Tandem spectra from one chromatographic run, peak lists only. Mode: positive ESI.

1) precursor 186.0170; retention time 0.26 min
idx,m/z,相対強度 %
1,83.010,6
2,108.041,7
3,122.023,8
4,122.063,6
5,126.018,7
6,126.057,7
7,138.056,15
8,151.086,9
9,156.039,5
10,161.043,6
11,163.026,6
12,168.012,10
13,169.133,5
14,186.015,100

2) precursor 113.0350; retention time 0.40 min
idx,m/z,相対強度 %
1,86.098,3
2,96.007,4
3,113.035,100

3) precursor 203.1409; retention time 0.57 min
idx,m/z,相対強度 %
1,86.096,100
2,114.057,15
3,130.052,18
4,133.077,14
5,140.007,14
6,156.141,43
7,157.042,18
8,158.124,16
9,159.122,17
10,168.064,14
11,174.992,20
12,186.080,19
13,193.008,24
14,203.139,82

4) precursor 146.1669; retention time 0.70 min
idx,m/z,相対強度 %
1,76.041,15
2,86.064,8
3,99.046,7
4,104.028,11
5,112.077,7
6,118.945,9
7,128.072,7
8,129.106,11
9,130.055,7
10,130.083,9
11,130.142,13
12,134.023,12
13,142.041,9
14,146.166,100

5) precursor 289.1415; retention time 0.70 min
idx,m/z,相対強度 %
1,106.997,17
2,143.120,20
3,173.130,19
4,189.105,22
5,197.837,19
6,199.140,31
7,201.079,17
8,217.101,23
9,235.106,20
10,271.123,22
11,271.177,18
12,272.074,21
13,273.135,20
14,289.139,100

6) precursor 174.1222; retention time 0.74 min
idx,m/z,相対強度 %
1,86.094,9
2,88.943,9
3,108.960,10
4,110.965,17
5,125.068,10
6,128.018,9
7,128.046,11
8,128.103,10
9,130.049,18
10,147.033,10
11,147.116,11
12,157.071,10
13,163.126,9
14,174.125,100

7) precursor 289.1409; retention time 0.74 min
idx,m/z,相対強度 %
1,116.070,9
2,126.052,10
3,159.027,11
4,171.112,12
5,175.088,9
6,175.119,11
7,176.032,9
8,191.086,10
9,201.124,14
10,249.121,9
11,271.125,13
12,271.175,13
13,287.126,14
14,289.139,100

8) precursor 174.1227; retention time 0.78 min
idx,m/z,相対強度 %
1,85.088,7
2,109.064,6
3,113.061,7
4,114.051,7
5,117.068,8
6,136.055,11
7,139.077,7
8,147.117,7
9,149.016,8
10,150.973,8
11,155.083,7
12,156.098,6
13,159.111,9
14,174.123,100

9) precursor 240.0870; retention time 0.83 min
idx,m/z,相対強度 %
1,84.083,14
2,127.050,16
3,136.073,15
4,137.078,33
5,140.034,96
6,141.041,14
7,174.023,13
8,179.056,23
9,191.112,20
10,198.100,16
11,217.081,17
12,221.186,19
13,223.107,19
14,240.085,100

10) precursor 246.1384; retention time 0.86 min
idx,m/z,相対強度 %
1,86.095,18
2,129.069,14
3,131.056,18
4,132.102,12
5,147.114,13
6,160.058,10
7,169.099,16
8,182.117,16
9,200.129,23
10,203.226,12
11,228.119,12
12,229.125,9
13,237.126,10
14,246.137,100

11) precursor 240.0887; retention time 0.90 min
idx,m/z,相対強度 %
1,101.058,19
2,118.090,16
3,123.052,14
4,124.992,13
5,127.049,22
6,129.102,11
7,136.074,27
8,140.012,13
9,140.034,76
10,149.074,14
11,154.090,15
12,170.975,11
13,182.081,29
14,240.088,100

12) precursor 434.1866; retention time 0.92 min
idx,m/z,相対強度 %
1,137.047,7
2,138.042,7
3,154.883,15
4,159.065,6
5,167.087,6
6,169.102,12
7,185.131,7
8,272.115,11
9,323.163,14
10,323.682,9
11,432.146,7
12,432.219,13
13,432.248,8
14,434.190,100

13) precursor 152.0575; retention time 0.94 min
idx,m/z,相対強度 %
1,97.995,81
2,106.986,81
3,117.039,92
4,126.995,77
5,127.084,85
6,128.044,96
7,135.030,77
8,135.063,77
9,135.096,69
10,136.014,100

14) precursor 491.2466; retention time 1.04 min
idx,m/z,相対強度 %
1,137.045,6
2,153.107,6
3,159.061,7
4,169.098,20
5,201.069,5
6,218.091,5
7,240.172,7
8,242.096,5
9,264.083,6
10,272.115,11
11,275.074,6
12,306.131,11
13,489.216,6
14,491.247,100

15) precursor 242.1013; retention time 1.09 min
idx,m/z,相対強度 %
1,81.033,19
2,99.047,12
3,113.095,15
4,127.051,81
5,128.057,20
6,163.065,13
7,166.098,13
8,178.050,13
9,184.089,18
10,218.983,13
11,219.783,12
12,220.084,12
13,225.125,26
14,242.101,100

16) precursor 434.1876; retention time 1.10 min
idx,m/z,相対強度 %
1,103.928,11
2,132.101,12
3,137.047,14
4,138.048,8
5,151.081,7
6,153.042,11
7,169.098,12
8,201.074,24
9,214.109,8
10,217.164,11
11,269.081,9
12,416.173,11
13,432.242,12
14,434.185,100

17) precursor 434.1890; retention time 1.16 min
idx,m/z,相対強度 %
1,137.047,17
2,138.050,4
3,143.008,3
4,153.040,5
5,201.072,4
6,210.091,3
7,217.157,4
8,272.109,4
9,277.153,4
10,377.152,3
11,416.185,4
12,417.173,4
13,432.249,6
14,434.189,100

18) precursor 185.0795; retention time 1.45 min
idx,m/z,相対強度 %
1,98.976,9
2,113.967,11
3,116.985,9
4,122.064,9
5,126.055,17
6,132.979,10
7,133.083,9
8,144.981,9
9,149.063,24
10,161.971,10
11,163.096,9
12,179.984,26
13,181.030,9
14,185.080,100

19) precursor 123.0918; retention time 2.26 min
idx,m/z,相対強度 %
1,75.045,3
2,97.026,3
3,123.091,100

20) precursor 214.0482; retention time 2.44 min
idx,m/z,相対強度 %
1,86.096,11
2,114.068,8
3,125.984,13
4,129.103,8
5,140.020,8
6,161.014,11
7,166.113,7
8,168.048,11
9,169.143,8
10,172.092,7
11,189.051,7
12,191.103,7
13,206.107,8
14,214.046,100

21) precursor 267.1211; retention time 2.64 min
idx,m/z,相対強度 %
1,81.063,3
2,133.099,3
3,147.057,3
4,147.104,2
5,178.050,2
6,199.122,2
7,202.073,2
8,205.159,4
9,211.078,3
10,229.157,3
11,249.114,2
12,265.107,5
13,265.194,3
14,267.120,100

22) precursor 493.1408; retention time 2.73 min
idx,m/z,相対強度 %
1,86.096,5
2,107.049,6
3,132.049,8
4,142.086,5
5,159.059,13
6,175.054,5
7,184.098,13
8,261.128,25
9,265.107,5
10,359.110,5
11,395.164,100
12,396.169,20
13,491.289,5
14,493.139,66

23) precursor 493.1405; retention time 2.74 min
idx,m/z,相対強度 %
1,120.082,6
2,132.049,5
3,136.077,3
4,142.087,7
5,159.060,7
6,184.094,4
7,243.117,5
8,261.127,19
9,359.108,6
10,395.162,100
11,396.166,17
12,397.168,8
13,491.268,4
14,493.141,51

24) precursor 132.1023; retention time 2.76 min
idx,m/z,相対強度 %
1,86.096,88
2,87.100,7
3,113.947,6
4,122.021,10
5,132.100,100

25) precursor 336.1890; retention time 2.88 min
idx,m/z,相対強度 %
1,86.097,7
2,128.072,33
3,132.049,8
4,136.061,10
5,143.118,32
6,149.075,7
7,161.091,7
8,166.087,20
9,171.112,25
10,184.100,6
11,204.123,20
12,205.100,100
13,317.152,46
14,318.154,8

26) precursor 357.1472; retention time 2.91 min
idx,m/z,相対強度 %
1,116.072,7
2,120.080,8
3,160.131,6
4,161.093,8
5,194.119,5
6,207.117,4
7,221.146,4
8,227.086,7
9,253.193,5
10,288.824,5
11,338.159,5
12,355.178,9
13,355.205,7
14,357.147,100

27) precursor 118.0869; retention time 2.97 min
idx,m/z,相対強度 %
1,91.052,11
2,118.087,100

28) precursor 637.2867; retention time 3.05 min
idx,m/z,相対強度 %
1,164.072,39
2,166.086,35
3,217.113,21
4,297.124,25
5,305.153,21
6,311.142,100
7,326.202,21
8,339.134,48
9,452.219,54
10,478.197,31
11,593.293,29
12,619.274,60
13,621.285,25
14,637.283,91

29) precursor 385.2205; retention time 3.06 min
idx,m/z,相対強度 %
1,86.097,26
2,106.064,15
3,114.055,27
4,160.041,12
5,302.191,16
6,347.188,14
7,351.166,14
8,361.155,13
9,365.196,23
10,369.204,11
11,377.164,12
12,383.157,12
13,383.207,21
14,385.224,100

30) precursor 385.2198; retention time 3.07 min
idx,m/z,相対強度 %
1,84.045,22
2,86.097,37
3,121.103,17
4,143.079,24
5,160.041,35
6,161.095,20
7,165.097,17
8,216.075,18
9,309.133,17
10,347.186,19
11,365.204,22
12,367.220,19
13,383.206,38
14,385.220,100

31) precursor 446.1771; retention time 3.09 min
idx,m/z,相対強度 %
1,86.095,10
2,120.084,6
3,160.043,9
4,161.094,7
5,172.119,6
6,201.072,5
7,242.121,6
8,263.143,14
9,267.133,7
10,333.087,5
11,430.242,8
12,444.210,15
13,444.272,5
14,446.176,100

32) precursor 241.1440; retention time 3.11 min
idx,m/z,相対強度 %
1,84.081,10
2,115.077,11
3,120.058,10
4,121.065,21
5,129.060,18
6,133.051,12
7,143.068,11
8,174.076,10
9,185.075,10
10,192.073,10
11,208.169,10
12,215.129,10
13,223.130,19
14,241.145,100

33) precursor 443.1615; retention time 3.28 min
idx,m/z,相対強度 %
1,120.083,16
2,159.057,15
3,160.044,8
4,231.174,9
5,243.121,8
6,245.188,9
7,261.128,34
8,345.185,100
9,346.191,15
10,359.103,27
11,441.227,12
12,441.269,9
13,441.309,10
14,443.162,81

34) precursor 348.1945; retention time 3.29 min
idx,m/z,相対強度 %
1,84.083,48
2,102.054,37
3,136.062,84
4,144.077,43
5,159.116,66
6,160.137,44
7,187.109,65
8,222.154,62
9,243.135,40
10,255.175,39
11,257.193,46
12,286.193,44
13,293.208,44
14,304.204,100

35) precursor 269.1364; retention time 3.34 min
idx,m/z,相対強度 %
1,95.084,12
2,110.073,20
3,114.067,10
4,120.093,11
5,139.050,10
6,143.060,13
7,153.074,11
8,153.809,12
9,154.067,10
10,173.070,18
11,177.131,10
12,226.163,12
13,252.156,15
14,269.136,100

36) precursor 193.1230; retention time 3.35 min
idx,m/z,相対強度 %
1,113.060,32
2,119.088,33
3,130.088,32
4,135.047,24
5,140.992,38
6,164.096,27
7,169.037,25
8,170.096,30
9,174.074,25
10,175.079,28
11,175.115,61
12,177.046,39
13,182.051,28
14,193.126,100

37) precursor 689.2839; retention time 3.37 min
idx,m/z,相対強度 %
1,229.121,8
2,247.084,7
3,343.161,25
4,344.176,23
5,345.172,22
6,394.191,8
7,564.201,9
8,565.293,9
9,591.311,12
10,686.234,9
11,686.281,10
12,686.336,11
13,687.307,9
14,689.285,100

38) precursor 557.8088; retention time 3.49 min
idx,m/z,相対強度 %
1,86.096,18
2,106.063,22
3,116.070,19
4,120.083,18
5,141.106,15
6,143.082,26
7,161.088,17
8,171.113,19
9,213.136,19
10,229.157,19
11,333.086,19
12,380.158,16
13,556.299,25
14,557.811,100

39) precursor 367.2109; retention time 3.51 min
idx,m/z,相対強度 %
1,86.098,18
2,106.073,16
3,110.065,15
4,114.054,25
5,156.082,17
6,161.094,16
7,195.110,19
8,222.145,16
9,305.868,16
10,326.400,16
11,329.214,19
12,365.184,30
13,365.238,25
14,367.207,100

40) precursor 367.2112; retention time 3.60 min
idx,m/z,相対強度 %
1,109.102,7
2,123.895,9
3,136.075,8
4,144.074,7
5,155.084,7
6,160.042,7
7,161.093,10
8,181.102,9
9,205.124,7
10,208.094,8
11,250.182,7
12,285.203,7
13,365.199,29
14,367.208,100

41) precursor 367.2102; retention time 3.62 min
idx,m/z,相対強度 %
1,107.050,10
2,120.080,11
3,126.089,14
4,160.042,19
5,161.093,18
6,233.147,11
7,259.068,13
8,279.122,15
9,298.191,11
10,334.209,11
11,351.154,13
12,355.817,11
13,365.196,21
14,367.213,100

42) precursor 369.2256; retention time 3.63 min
idx,m/z,相対強度 %
1,120.082,9
2,123.040,11
3,129.101,13
4,211.137,9
5,258.148,13
6,287.133,11
7,323.203,11
8,333.097,10
9,335.252,10
10,349.213,12
11,350.251,9
12,353.237,9
13,367.213,87
14,369.228,100

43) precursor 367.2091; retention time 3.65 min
idx,m/z,相対強度 %
1,106.064,17
2,108.043,10
3,123.082,12
4,132.100,14
5,160.045,12
6,177.096,10
7,183.151,12
8,281.756,12
9,333.170,16
10,347.169,11
11,352.149,11
12,364.216,10
13,365.191,12
14,367.212,100

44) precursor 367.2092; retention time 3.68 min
idx,m/z,相対強度 %
1,86.096,22
2,137.068,11
3,137.098,12
4,143.087,14
5,185.095,13
6,206.091,11
7,225.174,13
8,271.145,11
9,301.177,11
10,346.094,12
11,359.225,12
12,365.188,17
13,365.217,33
14,367.209,100

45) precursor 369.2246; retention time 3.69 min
idx,m/z,相対強度 %
1,123.046,5
2,142.084,5
3,159.097,5
4,192.105,4
5,194.120,5
6,215.102,5
7,219.119,6
8,257.117,6
9,325.202,6
10,334.163,6
11,353.194,5
12,353.248,6
13,367.208,55
14,369.223,100

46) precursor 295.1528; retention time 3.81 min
idx,m/z,相対強度 %
1,95.085,15
2,109.098,14
3,133.106,13
4,145.099,12
5,180.053,13
6,207.048,12
7,217.158,12
8,223.126,12
9,234.116,19
10,260.102,12
11,261.083,19
12,271.159,16
13,293.213,27
14,295.153,100

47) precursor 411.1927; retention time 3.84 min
idx,m/z,相対強度 %
1,84.079,9
2,143.084,10
3,145.029,32
4,147.045,48
5,177.056,78
6,178.063,8
7,235.058,17
8,235.143,28
9,265.154,43
10,291.123,25
11,357.165,13
12,409.218,38
13,409.304,9
14,411.190,100

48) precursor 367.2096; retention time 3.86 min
idx,m/z,相対強度 %
1,86.095,5
2,120.081,6
3,135.119,5
4,147.079,5
5,149.133,5
6,160.044,6
7,181.109,8
8,235.130,6
9,249.141,5
10,334.220,6
11,347.181,10
12,365.195,12
13,365.240,6
14,367.209,100

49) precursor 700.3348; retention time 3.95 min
idx,m/z,相対強度 %
1,166.083,6
2,271.150,9
3,283.142,8
4,284.153,7
5,287.110,7
6,299.171,8
7,326.161,6
8,450.169,34
9,451.179,41
10,452.180,20
11,575.258,16
12,577.267,6
13,698.337,14
14,700.337,100

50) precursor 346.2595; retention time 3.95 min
idx,m/z,相対強度 %
1,126.056,34
2,142.087,24
3,160.044,20
4,163.110,31
5,193.121,18
6,211.144,18
7,271.058,18
8,275.203,23
9,293.218,19
10,303.141,18
11,311.223,21
12,313.101,19
13,344.230,19
14,346.256,100

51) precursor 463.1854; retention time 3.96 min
idx,m/z,相対強度 %
1,84.044,9
2,150.101,9
3,161.094,8
4,166.087,10
5,173.134,10
6,182.054,9
7,186.125,7
8,264.185,7
9,444.293,9
10,446.255,8
11,460.348,15
12,461.124,12
13,461.337,13
14,463.183,100

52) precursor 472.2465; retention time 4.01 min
idx,m/z,相対強度 %
1,156.080,23
2,157.104,18
3,173.130,27
4,180.103,100
5,181.104,23
6,229.155,35
7,245.190,18
8,303.168,32
9,347.156,36
10,469.256,20
11,469.312,17
12,470.250,31
13,470.292,40
14,472.243,41

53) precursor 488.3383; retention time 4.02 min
idx,m/z,相対強度 %
1,135.120,7
2,143.086,7
3,145.101,8
4,161.095,10
5,163.111,7
6,181.094,7
7,219.139,7
8,251.192,8
9,411.976,8
10,469.290,8
11,471.319,13
12,472.294,9
13,473.266,9
14,488.336,100

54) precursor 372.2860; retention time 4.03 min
idx,m/z,相対強度 %
1,86.096,60
2,160.136,71
3,173.115,19
4,185.164,41
5,201.157,21
6,213.158,100
7,216.118,22
8,291.198,21
9,310.120,26
10,351.083,18
11,354.157,18
12,354.246,18
13,370.140,22
14,370.243,41

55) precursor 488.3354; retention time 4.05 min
idx,m/z,相対強度 %
1,135.083,15
2,135.117,14
3,142.084,13
4,145.100,15
5,149.133,14
6,160.043,15
7,161.094,23
8,173.133,30
9,174.142,14
10,185.131,16
11,187.144,20
12,470.239,14
13,486.324,15
14,488.335,100

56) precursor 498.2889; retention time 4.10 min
idx,m/z,相対強度 %
1,126.020,9
2,184.074,49
3,213.162,9
4,227.180,11
5,319.246,10
6,337.255,19
7,338.256,8
8,462.265,100
9,463.262,20
10,464.267,12
11,480.272,41
12,481.287,14
13,496.291,14
14,498.286,22

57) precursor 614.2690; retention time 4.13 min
idx,m/z,相対強度 %
1,86.098,20
2,337.255,34
3,395.257,19
4,462.269,100
5,463.270,20
6,480.284,15
7,481.286,18
8,498.297,55
9,499.289,20
10,502.262,19
11,520.267,52
12,536.237,18
13,538.285,23
14,612.336,23

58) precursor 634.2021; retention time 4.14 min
idx,m/z,相対強度 %
1,337.253,5
2,338.210,5
3,462.268,16
4,466.237,6
5,467.245,7
6,468.216,5
7,484.263,6
8,500.210,8
9,536.236,100
10,537.241,30
11,538.234,13
12,552.238,6
13,554.250,11
14,631.255,5

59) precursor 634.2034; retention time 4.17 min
idx,m/z,相対強度 %
1,344.169,4
2,462.272,5
3,466.234,18
4,467.240,8
5,468.252,7
6,500.212,8
7,518.227,6
8,536.237,100
9,537.241,27
10,538.240,6
11,554.250,11
12,591.315,16
13,592.331,9
14,631.319,4

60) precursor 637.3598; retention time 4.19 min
idx,m/z,相対強度 %
1,344.173,7
2,466.236,44
3,467.236,29
4,468.253,17
5,500.215,13
6,518.221,9
7,536.237,100
8,537.238,40
9,538.233,14
10,542.260,10
11,554.243,16
12,591.313,36
13,592.323,12
14,637.357,33

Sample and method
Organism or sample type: Mus musculus
MS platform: maXis
Study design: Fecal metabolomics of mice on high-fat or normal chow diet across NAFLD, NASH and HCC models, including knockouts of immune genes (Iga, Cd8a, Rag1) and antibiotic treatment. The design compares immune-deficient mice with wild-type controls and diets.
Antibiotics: none
Method: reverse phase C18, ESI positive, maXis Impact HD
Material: feces
Health: FVB none
Strain: FVB
Treatment: normal chow diet
Time: 5 months
Extract: ethanol-water (9:1)
Title: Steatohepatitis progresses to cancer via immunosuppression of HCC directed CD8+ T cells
